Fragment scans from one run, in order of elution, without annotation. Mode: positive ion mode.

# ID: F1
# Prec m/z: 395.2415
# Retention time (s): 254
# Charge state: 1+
91.8664|15, 107.8445|5
153.9603|5, 395.2425|100
//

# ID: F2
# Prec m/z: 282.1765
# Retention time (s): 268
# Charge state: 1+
52.9256|8, 107.9261|8
209.0791|10, 282.1761|100
//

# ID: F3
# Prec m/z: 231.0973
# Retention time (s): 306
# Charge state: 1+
57.0705|29, 82.0041|12
83.0856|14, 84.9600|17
86.0966|25, 119.0856|21
121.1012|16, 131.0857|26
133.1010|19, 134.0897|16
147.1165|20, 171.1163|21
175.1124|34, 176.0774|22
189.1275|27, 189.1639|32
203.1803|26, 221.9558|15
231.0984|100
//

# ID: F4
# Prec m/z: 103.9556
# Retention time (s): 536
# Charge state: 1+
58.0655|13, 60.0813|13
62.9295|100
//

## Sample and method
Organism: Pseudomonas psychrophila
MS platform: Q Exactive
Preparation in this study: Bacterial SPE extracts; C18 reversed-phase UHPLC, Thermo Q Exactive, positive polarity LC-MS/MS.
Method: C18 RP, positive, Q Exactive
Title: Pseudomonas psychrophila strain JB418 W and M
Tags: bacteria, cheese culture
